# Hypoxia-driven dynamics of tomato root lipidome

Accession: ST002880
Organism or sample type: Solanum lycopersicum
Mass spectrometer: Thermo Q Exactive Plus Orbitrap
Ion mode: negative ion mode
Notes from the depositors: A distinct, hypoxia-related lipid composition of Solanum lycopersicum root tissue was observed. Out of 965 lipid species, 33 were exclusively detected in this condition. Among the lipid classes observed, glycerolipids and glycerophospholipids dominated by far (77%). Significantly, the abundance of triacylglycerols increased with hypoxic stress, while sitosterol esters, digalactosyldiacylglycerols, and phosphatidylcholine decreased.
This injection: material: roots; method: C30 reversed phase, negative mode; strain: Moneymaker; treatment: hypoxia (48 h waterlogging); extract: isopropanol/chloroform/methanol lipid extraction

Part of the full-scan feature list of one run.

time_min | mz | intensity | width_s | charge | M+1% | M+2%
22.84 | 317.006 | 8.2e4 | 24 | - | - | -
22.84 | 160.934 | 8.2e4 | 23 | - | - | -
22.84 | 128.927 | 8.0e4 | 24 | - | - | -
22.84 | 338.858 | 7.8e4 | 22 | - | - | -
22.84 | 242.906 | 7.7e4 | 26 | - | - | -
22.84 | 128.034 | 7.5e4 | 33 | - | - | -
22.85 | 118.923 | 5.8e5 | 12 | - | - | -
22.85 | 199.850 | 1.7e5 | 22 | - | - | -
22.85 | 294.950 | 1.0e5 | 28 | - | - | -
22.85 | 218.877 | 7.7e4 | 24 | - | - | -
22.87 | 210.916 | 2.0e5 | 26 | - | - | -
22.87 | 102.931 | 1.3e5 | 25 | - | - | -
22.87 | 160.990 | 1.1e5 | 25 | - | - | -
22.87 | 330.857 | 9.7e4 | 24 | 1 | 16 | 75
22.87 | 198.864 | 8.2e4 | 24 | - | - | -
22.88 | 146.920 | 3.5e5 | 24 | - | - | -
22.88 | 136.890 | 2.5e5 | 25 | - | - | -
22.88 | 112.981 | 1.7e5 | 28 | - | - | -
22.88 | 112.945 | 1.7e5 | 16 | - | - | -
22.88 | 115.915 | 1.3e5 | 15 | - | - | -
22.88 | 333.856 | 1.0e5 | 23 | - | - | -
22.88 | 116.924 | 9.3e4 | 24 | - | - | -
22.88 | 221.878 | 7.8e4 | 25 | - | - | -
22.90 | 257.908 | 8.1e4 | 16 | - | - | -
22.94 | 113.988 | 5.5e5 | 30 | - | - | -
22.94 | 131.914 | 2.7e5 | 7 | - | - | -
22.94 | 113.023 | 2.1e5 | 5 | - | - | -
22.95 | 754.657 | 2.3e5 | 8 | 1 | 47 | 12
22.95 | 112.981 | 1.8e5 | 15 | - | - | -
22.95 | 303.898 | 1.3e5 | 23 | - | - | -
22.95 | 144.917 | 8.3e4 | 7 | - | - | -
22.97 | 117.918 | 4.7e5 | 4 | - | - | -
22.97 | 115.916 | 9.8e4 | 5 | - | - | -
22.97 | 158.911 | 9.0e4 | 6 | - | - | -
22.97 | 868.634 | 8.8e4 | 9 | 1 | 69 | -
22.97 | 115.880 | 8.3e4 | 6 | - | - | -
22.98 | 113.023 | 2.1e5 | 4 | - | - | -
22.98 | 928.701 | 2.0e5 | 9 | 1 | 55 | 18
22.98 | 112.946 | 1.4e5 | 6 | - | - | -
22.98 | 159.040 | 1.1e5 | 9 | - | - | -
22.98 | 158.969 | 1.1e5 | 16 | - | - | -
22.98 | 148.918 | 9.6e4 | 61 | - | - | -
22.98 | 158.990 | 9.4e4 | 7 | - | - | -
23.00 | 113.925 | 6.8e5 | 4 | - | - | -
23.00 | 599.541 | 1.3e5 | 7 | 1 | 44 | 16
23.01 | 113.023 | 1.9e5 | 2 | - | - | -
23.07 | 117.928 | 1.6e5 | 2 | - | - | -
23.08 | 113.988 | 3.6e5 | 4 | - | - | -
23.11 | 112.980 | 8.4e4 | 2 | - | - | -
23.11 | 112.981 | 7.7e4 | 2 | - | - | -
23.12 | 113.023 | 1.2e5 | 2 | - | - | -
23.13 | 840.648 | 8.8e4 | 13 | 1 | 58 | -
23.14 | 845.652 | 6.7e5 | 10 | 1 | 54 | 17
23.22 | 113.024 | 8.7e4 | 5 | - | - | -
23.25 | 112.980 | 1.2e5 | 9 | - | - | -
23.27 | 134.893 | 3.6e5 | 4 | - | - | -
23.27 | 113.023 | 1.6e5 | 7 | - | - | -
23.27 | 726.662 | 1.1e5 | 8 | 1 | 57 | 19
23.28 | 117.918 | 2.5e5 | 5 | - | - | -
23.29 | 112.945 | 1.7e5 | 5 | - | - | -
23.29 | 852.648 | 1.5e5 | 9 | 1 | 62 | 18
23.29 | 158.967 | 9.4e4 | 8 | - | - | -
23.29 | 158.909 | 8.6e4 | 7 | - | - | -
23.31 | 142.928 | 5.0e5 | 7 | - | - | -
23.31 | 112.980 | 1.7e5 | 10 | - | - | -
23.31 | 115.879 | 9.6e4 | 16 | - | - | -
23.33 | 134.893 | 5.8e5 | 9 | - | - | -
23.33 | 158.990 | 1.2e5 | 8 | - | - | -
23.34 | 113.024 | 1.9e5 | 8 | - | - | -
23.34 | 248.960 | 1.1e5 | 9 | - | - | -
23.34 | 159.041 | 8.3e4 | 11 | - | - | -
23.34 | 115.960 | 7.7e4 | 8 | - | - | -
23.35 | 260.899 | 9.2e4 | 13 | - | - | -
23.36 | 200.858 | 5.8e5 | 13 | - | - | -
23.36 | 160.917 | 4.4e5 | 28 | - | - | -
23.36 | 100.925 | 3.8e5 | 19 | - | - | -
23.36 | 213.910 | 3.2e5 | 13 | - | - | -
23.36 | 145.930 | 2.1e5 | 28 | - | - | -
23.36 | 663.573 | 2.0e5 | 11 | 1 | 58 | 12
23.36 | 112.980 | 1.9e5 | 18 | - | - | -
23.36 | 112.945 | 1.8e5 | 3 | - | - | -
23.36 | 256.906 | 1.7e5 | 13 | - | - | -
23.36 | 118.935 | 1.7e5 | 27 | - | - | -
23.36 | 274.896 | 1.6e5 | 12 | 1 | 21 | -
23.36 | 210.916 | 1.6e5 | 14 | - | - | -
23.36 | 112.987 | 1.4e5 | 30 | - | - | -
23.36 | 219.878 | 1.3e5 | 26 | - | - | -
23.36 | 158.968 | 1.1e5 | 18 | - | - | -
23.36 | 599.541 | 1.0e5 | 20 | 1 | 40 | -
23.36 | 101.923 | 1.0e5 | 14 | - | - | -
23.36 | 280.898 | 7.5e4 | 9 | - | - | -
23.37 | 142.928 | 5.3e5 | 14 | - | - | -
23.37 | 118.923 | 4.2e5 | 12 | - | - | -
23.37 | 259.901 | 3.6e5 | 13 | 1 | 6 | -
23.37 | 118.926 | 2.9e5 | 26 | - | - | -
23.37 | 131.914 | 2.6e5 | 28 | - | - | -
23.37 | 220.877 | 1.4e5 | 17 | - | - | -
23.37 | 145.926 | 1.3e5 | 14 | - | - | -
23.37 | 303.898 | 1.3e5 | 10 | 1 | 26 | -
23.37 | 334.855 | 1.2e5 | 13 | - | - | -
23.37 | 294.950 | 1.2e5 | 9 | - | - | -
23.37 | 216.879 | 1.0e5 | 27 | - | - | -
23.37 | 160.990 | 8.2e4 | 14 | - | - | -
23.37 | 338.858 | 7.8e4 | 11 | - | - | -
23.39 | 113.925 | 6.1e5 | 15 | - | - | -
23.39 | 113.988 | 5.6e5 | 34 | - | - | -
23.39 | 130.928 | 2.7e5 | 10 | - | - | -
23.39 | 146.921 | 2.5e5 | 13 | 1 | 6 | -
23.39 | 222.878 | 1.9e5 | 26 | - | - | -
23.39 | 201.858 | 1.5e5 | 11 | - | - | -
23.39 | 199.850 | 1.3e5 | 12 | - | - | -
23.39 | 330.857 | 1.0e5 | 14 | 1 | 12 | 58
23.39 | 158.910 | 9.9e4 | 11 | - | - | -
23.39 | 102.930 | 9.4e4 | 12 | - | - | -
23.39 | 162.892 | 8.1e4 | 12 | - | - | -
23.39 | 198.864 | 8.1e4 | 12 | - | - | -
23.39 | 335.856 | 8.0e4 | 14 | - | - | -
23.40 | 333.856 | 1.1e5 | 14 | - | - | -
23.40 | 176.912 | 8.6e4 | 31 | - | - | -
23.42 | 158.981 | 1.1e5 | 28 | - | - | -
23.42 | 916.702 | 1.0e5 | 9 | 1 | 61 | 20
23.44 | 112.981 | 1.8e5 | 19 | - | - | -
23.44 | 103.039 | 1.3e5 | 37 | - | - | -
23.44 | 158.990 | 1.2e5 | 9 | - | - | -
23.45 | 112.945 | 1.8e5 | 9 | - | - | -
23.48 | 134.893 | 5.7e5 | 14 | - | - | -
23.48 | 136.890 | 2.0e5 | 28 | - | - | -
23.52 | 135.894 | 8.4e4 | 26 | - | - | -
23.53 | 113.023 | 1.9e5 | 5 | - | - | -
23.56 | 115.959 | 7.5e4 | 11 | - | - | -
23.57 | 112.945 | 1.9e5 | 12 | - | - | -
23.59 | 112.980 | 1.6e5 | 11 | - | - | -
23.60 | 115.915 | 9.6e4 | 11 | - | - | -
23.62 | 113.925 | 6.5e5 | 10 | - | - | -
23.62 | 871.667 | 4.2e5 | 8 | 1 | 60 | 20
23.62 | 158.968 | 1.2e5 | 10 | - | - | -
23.62 | 158.990 | 9.6e4 | 11 | - | - | -
23.62 | 102.930 | 8.5e4 | 13 | - | - | -
23.64 | 133.922 | 5.7e5 | 28 | 1 | 13 | -
23.64 | 142.928 | 5.7e5 | 7 | - | - | -
23.64 | 134.893 | 5.5e5 | 8 | - | - | -
23.64 | 114.933 | 4.5e5 | 28 | - | - | -
23.64 | 189.920 | 4.4e5 | 30 | - | - | -
23.64 | 117.918 | 4.1e5 | 25 | - | - | -
23.64 | 101.932 | 4.1e5 | 26 | 1 | 6 | -
23.64 | 336.856 | 1.8e5 | 8 | - | - | -
23.64 | 433.369 | 1.3e5 | 29 | 1 | 44 | -
23.64 | 248.960 | 1.3e5 | 9 | - | - | -
23.64 | 115.924 | 1.0e5 | 27 | - | - | -
23.64 | 214.909 | 8.5e4 | 12 | - | - | -
23.67 | 130.928 | 2.8e5 | 18 | - | - | -
23.67 | 113.023 | 1.9e5 | 7 | - | - | -
23.67 | 294.950 | 1.3e5 | 9 | - | - | -
23.67 | 115.960 | 1.0e5 | 7 | - | - | -
23.67 | 726.662 | 1.0e5 | 7 | 1 | 60 | -
23.67 | 271.016 | 9.0e4 | 10 | - | - | -
23.67 | 115.916 | 8.9e4 | 8 | - | - | -
23.71 | 112.981 | 1.6e5 | 5 | - | - | -
23.71 | 158.990 | 8.9e4 | 5 | - | - | -
23.72 | 117.935 | 6.8e5 | 4 | - | - | -
23.77 | 738.662 | 1.4e5 | 11 | 1 | 56 | 17
23.78 | 112.981 | 9.5e4 | 2 | - | - | -
23.88 | 116.920 | 4.2e5 | 3 | - | - | -
23.88 | 113.925 | 2.0e5 | 4 | - | - | -
23.89 | 113.023 | 1.5e5 | 4 | - | - | -
23.91 | 828.649 | 2.3e5 | 8 | 1 | 59 | 13
23.91 | 100.924 | 1.9e5 | 4 | - | - | -
23.91 | 112.945 | 1.5e5 | 7 | - | - | -
23.93 | 113.022 | 1.3e5 | 7 | - | - | -
23.97 | 613.557 | 2.9e5 | 11 | 1 | 48 | -
23.97 | 112.980 | 2.1e5 | 12 | - | - | -
23.97 | 115.915 | 8.7e4 | 10 | - | - | -
23.98 | 942.717 | 1.7e5 | 10 | 1 | 66 | 25
23.98 | 294.950 | 1.5e5 | 22 | - | - | -
23.98 | 180.972 | 8.0e4 | 27 | - | - | -
24.00 | 248.960 | 2.4e5 | 20 | - | - | -
24.00 | 280.898 | 1.3e5 | 16 | - | - | -
24.01 | 333.856 | 1.3e5 | 22 | - | - | -
24.01 | 158.990 | 1.1e5 | 11 | - | - | -
24.01 | 342.855 | 8.8e4 | 27 | - | - | -
24.01 | 197.962 | 8.4e4 | 21 | - | - | -
24.01 | 417.876 | 8.1e4 | 17 | - | - | -
24.03 | 113.925 | 5.5e5 | 9 | - | - | -
24.03 | 199.850 | 1.6e5 | 19 | - | - | -
24.03 | 271.016 | 1.4e5 | 22 | - | - | -
24.05 | 303.898 | 1.3e5 | 22 | 1 | 27 | -
24.05 | 159.040 | 9.4e4 | 22 | - | - | -
24.05 | 115.960 | 8.5e4 | 14 | - | - | -
24.07 | 158.981 | 1.0e5 | 21 | - | - | -
24.07 | 158.911 | 9.9e4 | 18 | - | - | -
24.07 | 338.858 | 9.8e4 | 22 | - | - | -
24.08 | 198.864 | 9.5e4 | 19 | - | - | -
24.09 | 118.923 | 5.6e5 | 17 | - | - | -
24.09 | 189.920 | 4.5e5 | 26 | - | - | -
24.09 | 100.925 | 3.6e5 | 14 | 1 | 9 | 30
24.09 | 134.921 | 1.5e5 | 21 | - | - | -
24.09 | 112.944 | 1.4e5 | 4 | - | - | -
24.09 | 160.990 | 8.5e4 | 22 | - | - | -
24.09 | 144.917 | 8.1e4 | 13 | - | - | -
24.09 | 871.667 | 8.0e4 | 6 | 1 | 44 | -
24.11 | 133.922 | 6.2e5 | 23 | - | - | -
24.11 | 142.928 | 5.9e5 | 22 | - | - | -
24.11 | 160.973 | 5.3e5 | 26 | 1 | 4 | -
24.11 | 259.901 | 3.8e5 | 21 | 1 | 9 | -
24.11 | 228.905 | 2.9e5 | 43 | - | - | -
24.11 | 113.023 | 2.1e5 | 13 | - | - | -
24.11 | 112.980 | 1.9e5 | 19 | - | - | -
24.11 | 118.935 | 1.7e5 | 22 | - | - | -
24.11 | 201.858 | 1.6e5 | 21 | - | - | -
24.11 | 221.878 | 8.8e4 | 22 | - | - | -
24.11 | 176.912 | 8.3e4 | 23 | - | - | -
24.11 | 317.006 | 8.1e4 | 21 | - | - | -
24.11 | 257.908 | 7.9e4 | 19 | - | - | -
24.13 | 134.893 | 7.1e5 | 11 | - | - | -
24.13 | 160.917 | 5.8e5 | 22 | - | - | -
24.13 | 114.933 | 4.6e5 | 24 | - | - | -
24.13 | 131.914 | 2.6e5 | 23 | 1 | 16 | -
24.13 | 112.981 | 2.2e5 | 15 | - | - | -
24.13 | 214.909 | 1.1e5 | 20 | - | - | -
24.13 | 101.923 | 1.1e5 | 23 | - | - | -
24.15 | 113.925 | 7.1e5 | 9 | - | - | -
24.15 | 213.910 | 4.0e5 | 21 | - | - | -
24.15 | 130.928 | 2.8e5 | 23 | - | - | -
24.15 | 145.930 | 2.4e5 | 23 | - | - | -
24.15 | 274.896 | 2.0e5 | 20 | - | - | -
24.15 | 210.916 | 2.0e5 | 22 | - | - | -
24.15 | 256.906 | 1.9e5 | 22 | - | - | -
24.15 | 334.855 | 1.5e5 | 22 | - | - | -
24.15 | 158.909 | 9.8e4 | 8 | - | - | -
24.15 | 242.906 | 7.7e4 | 22 | - | - | -
24.18 | 200.858 | 6.3e5 | 22 | - | - | -
24.18 | 159.978 | 6.1e5 | 26 | - | - | -
24.18 | 101.932 | 4.8e5 | 20 | 1 | 7 | -
24.18 | 136.890 | 2.3e5 | 23 | - | - | -
24.18 | 336.856 | 2.2e5 | 21 | 1 | 11 | -
24.18 | 112.980 | 2.0e5 | 20 | - | - | -
24.18 | 112.945 | 1.9e5 | 24 | - | - | -
24.18 | 113.024 | 1.4e5 | 6 | - | - | -
24.18 | 330.857 | 1.3e5 | 21 | - | - | -
24.18 | 158.968 | 1.2e5 | 25 | - | - | -
24.18 | 260.899 | 1.1e5 | 22 | - | - | -
24.18 | 115.879 | 9.4e4 | 10 | - | - | -
24.18 | 332.855 | 8.9e4 | 19 | - | - | -
24.18 | 128.927 | 7.6e4 | 22 | - | - | -
24.19 | 134.893 | 6.9e5 | 7 | - | - | -
24.19 | 433.369 | 1.4e5 | 28 | - | - | -
24.19 | 335.856 | 1.0e5 | 23 | - | - | -
24.21 | 113.023 | 2.1e5 | 7 | - | - | -
24.21 | 216.879 | 1.2e5 | 24 | - | - | -
24.21 | 135.894 | 1.0e5 | 23 | - | - | -
24.22 | 149.936 | 5.4e5 | 101 | - | - | -
24.22 | 113.925 | 4.8e5 | 7 | - | - | -
24.22 | 112.947 | 1.2e5 | 3 | - | - | -
24.22 | 158.990 | 9.6e4 | 13 | - | - | -
24.24 | 220.877 | 1.7e5 | 23 | - | - | -
24.24 | 219.878 | 1.2e5 | 24 | - | - | -
24.24 | 224.880 | 8.6e4 | 22 | - | - | -
24.25 | 222.878 | 2.1e5 | 23 | - | - | -
24.25 | 218.877 | 8.9e4 | 23 | - | - | -
24.27 | 134.893 | 5.2e5 | 4 | - | - | -
24.30 | 696.652 | 1.4e5 | 6 | 1 | 48 | 12
24.32 | 103.039 | 1.5e5 | 34 | - | - | -
24.35 | 875.690 | 1.4e5 | 7 | 1 | 20 | -
24.35 | 885.683 | 5.2e5 | 8 | 1 | 59 | 21
24.38 | 873.683 | 7.0e5 | 8 | 1 | 58 | -
24.38 | 112.980 | 1.1e5 | 6 | - | - | -
24.39 | 117.935 | 4.5e5 | 5 | - | - | -
24.44 | 859.667 | 2.6e5 | 8 | 1 | 58 | -
24.44 | 112.945 | 1.3e5 | 4 | - | - | -
24.45 | 665.588 | 6.7e5 | 9 | 1 | 49 | 12
24.49 | 112.946 | 2.0e5 | 7 | - | - | -
24.49 | 113.024 | 1.4e5 | 4 | - | - | -
24.49 | 158.910 | 9.2e4 | 11 | - | - | -
24.52 | 136.890 | 2.8e5 | 27 | - | - | -
24.52 | 145.930 | 2.0e5 | 36 | - | - | -
24.52 | 158.990 | 1.2e5 | 46 | - | - | -
24.52 | 147.920 | 1.2e5 | 231 | - | - | -
24.52 | 148.918 | 1.2e5 | 122 | - | - | -
24.52 | 740.678 | 1.1e5 | 8 | 1 | 42 | -
24.52 | 158.981 | 9.4e4 | 23 | - | - | -
24.52 | 102.931 | 9.4e4 | 35 | - | - | -
24.52 | 194.929 | 8.4e4 | 129 | - | - | -
24.52 | 160.990 | 7.8e4 | 33 | - | - | -
24.54 | 113.925 | 5.8e5 | 16 | - | - | -
24.54 | 133.922 | 5.3e5 | 35 | - | - | -
24.54 | 142.928 | 5.0e5 | 34 | - | - | -
24.54 | 160.917 | 4.8e5 | 14 | - | - | -
24.54 | 259.901 | 4.1e5 | 22 | 1 | 6 | -
24.54 | 117.918 | 3.3e5 | 12 | - | - | -
24.54 | 118.926 | 2.4e5 | 122 | - | - | -
24.54 | 336.856 | 2.2e5 | 25 | 1 | 16 | -
24.54 | 131.914 | 2.2e5 | 15 | - | - | -
24.54 | 146.927 | 1.3e5 | 26 | - | - | -
24.54 | 134.921 | 1.3e5 | 13 | - | - | -
24.54 | 198.864 | 9.0e4 | 22 | - | - | -
24.54 | 176.912 | 8.8e4 | 41 | - | - | -
24.54 | 115.959 | 8.2e4 | 15 | - | - | -
24.54 | 118.931 | 7.9e4 | 37 | - | - | -
24.56 | 113.023 | 2.3e5 | 8 | - | - | -
24.56 | 112.980 | 2.0e5 | 15 | - | - | -
24.56 | 260.899 | 1.2e5 | 22 | - | - | -
24.56 | 101.923 | 9.2e4 | 11 | - | - | -
24.56 | 159.038 | 7.7e4 | 21 | - | - | -
24.58 | 256.906 | 2.1e5 | 25 | - | - | -
24.58 | 201.858 | 1.7e5 | 22 | - | - | -
24.58 | 330.857 | 1.5e5 | 23 | 1 | 8 | -
24.58 | 303.899 | 1.1e5 | 22 | - | - | -
24.58 | 115.915 | 8.2e4 | 11 | - | - | -
24.59 | 239.059 | 8.7e4 | 8 | - | - | -
24.65 | 112.980 | 2.0e5 | 13 | - | - | -
24.65 | 973.748 | 7.6e4 | 6 | 1 | 57 | -
24.67 | 145.049 | 2.2e5 | 606 | - | - | -
24.69 | 158.967 | 1.1e5 | 36 | - | - | -
24.69 | 115.915 | 8.4e4 | 23 | - | - | -
24.70 | 113.988 | 6.6e5 | 26 | - | - | -
24.70 | 112.945 | 2.1e5 | 8 | - | - | -
24.70 | 134.920 | 1.2e5 | 6 | - | - | -
24.72 | 130.928 | 2.3e5 | 23 | - | - | -
24.73 | 149.936 | 5.0e5 | 10 | 1 | 4 | -
24.73 | 114.933 | 4.4e5 | 123 | - | - | -
24.73 | 627.572 | 3.5e5 | 9 | 1 | 52 | 14
24.73 | 199.850 | 1.3e5 | 23 | - | - | -
24.73 | 338.858 | 1.0e5 | 22 | - | - | -
24.73 | 101.923 | 1.0e5 | 26 | - | - | -
24.73 | 158.981 | 9.9e4 | 22 | - | - | -
24.73 | 159.039 | 9.5e4 | 34 | - | - | -
24.74 | 160.917 | 4.9e5 | 14 | - | - | -
24.74 | 118.923 | 4.6e5 | 22 | - | - | -
24.74 | 101.932 | 3.7e5 | 34 | - | - | -
24.74 | 117.918 | 3.5e5 | 14 | - | - | -
24.74 | 146.921 | 2.5e5 | 22 | - | - | -
24.74 | 210.916 | 2.2e5 | 25 | - | - | -
24.74 | 112.946 | 1.9e5 | 8 | - | - | -
24.74 | 118.935 | 1.4e5 | 35 | - | - | -
24.74 | 335.856 | 1.0e5 | 26 | - | - | -
24.74 | 317.006 | 8.6e4 | 21 | - | - | -
24.76 | 274.896 | 1.9e5 | 24 | - | - | -
24.76 | 242.906 | 8.4e4 | 22 | - | - | -
24.78 | 131.914 | 2.2e5 | 16 | - | - | -
24.78 | 112.981 | 2.0e5 | 12 | - | - | -
24.78 | 214.909 | 1.1e5 | 33 | - | - | -
24.79 | 134.921 | 1.3e5 | 12 | - | - | -
24.79 | 115.915 | 7.6e4 | 27 | - | - | -
24.85 | 885.683 | 4.4e5 | 6 | 1 | 59 | 18
24.86 | 113.925 | 4.0e5 | 3 | - | - | -
24.86 | 873.683 | 1.3e5 | 7 | 1 | 50 | 29
24.89 | 117.918 | 2.9e5 | 4 | - | - | -
24.89 | 112.945 | 1.9e5 | 7 | - | - | -
24.89 | 112.981 | 1.8e5 | 7 | - | - | -
24.91 | 134.894 | 5.3e5 | 6 | - | - | -
24.91 | 112.980 | 1.9e5 | 11 | - | - | -
24.92 | 113.023 | 1.9e5 | 3 | - | - | -
24.93 | 113.988 | 6.2e5 | 11 | - | - | -
24.93 | 113.925 | 4.8e5 | 8 | - | - | -
24.93 | 248.960 | 3.6e5 | 15 | - | - | -
24.93 | 294.950 | 2.3e5 | 12 | 1 | 15 | -
24.93 | 197.962 | 1.3e5 | 9 | - | - | -
24.93 | 180.972 | 1.1e5 | 22 | - | - | -
24.95 | 149.936 | 5.1e5 | 16 | - | - | -
24.95 | 213.910 | 3.8e5 | 32 | 1 | 18 | -
24.95 | 280.898 | 1.9e5 | 5 | - | - | -
24.95 | 271.016 | 1.8e5 | 32 | - | - | -
24.95 | 333.856 | 1.7e5 | 7 | - | - | -
24.95 | 334.855 | 1.7e5 | 9 | - | - | -
24.95 | 332.855 | 8.7e4 | 6 | - | - | -
24.96 | 117.918 | 2.7e5 | 13 | - | - | -
24.96 | 113.023 | 2.2e5 | 7 | - | - | -
25.03 | 722.472 | 8.0e4 | 5 | 2 | 86 | -
25.05 | 113.925 | 2.9e5 | 2 | - | - | -
25.05 | 149.936 | 4.5e5 | 3 | - | - | -
25.06 | 112.980 | 1.7e5 | 5 | - | - | -
25.09 | 113.023 | 1.6e5 | 8 | - | - | -
25.09 | 112.945 | 1.3e5 | 2 | - | - | -
25.11 | 113.925 | 3.8e5 | 6 | - | - | -
25.11 | 136.890 | 3.5e5 | 22 | - | - | -
25.11 | 239.060 | 2.0e5 | 6 | - | - | -
25.11 | 112.980 | 1.8e5 | 7 | - | - | -
25.11 | 313.079 | 1.1e5 | 7 | 1 | 28 | 13
25.11 | 165.040 | 1.0e5 | 5 | - | - | -
25.11 | 217.853 | 8.9e4 | 17 | - | - | -
25.12 | 216.853 | 3.0e5 | 16 | - | - | -
25.17 | 149.936 | 6.2e5 | 15 | - | - | -
25.17 | 222.878 | 3.2e5 | 9 | - | - | -
25.17 | 146.922 | 1.9e5 | 52 | - | - | -
25.17 | 899.698 | 1.7e5 | 7 | 1 | 68 | 19
25.17 | 341.857 | 1.4e5 | 10 | - | - | -
25.17 | 224.880 | 1.4e5 | 9 | - | - | -
25.17 | 221.878 | 1.4e5 | 10 | - | - | -
25.17 | 342.855 | 1.3e5 | 8 | - | - | -
25.17 | 218.877 | 1.2e5 | 9 | - | - | -
25.17 | 188.887 | 7.6e4 | 9 | - | - | -
25.20 | 235.085 | 1.2e5 | 242 | - | - | -
25.22 | 280.898 | 1.9e5 | 6 | 1 | 11 | -
25.22 | 243.953 | 8.7e4 | 21 | - | - | -
25.24 | 113.925 | 3.7e5 | 8 | - | - | -
25.24 | 112.980 | 1.8e5 | 11 | - | - | -
25.25 | 134.894 | 7.0e5 | 9 | - | - | -
25.25 | 113.988 | 6.0e5 | 11 | - | - | -
25.25 | 112.945 | 1.9e5 | 6 | - | - | -
25.25 | 103.039 | 1.5e5 | 85 | - | - | -
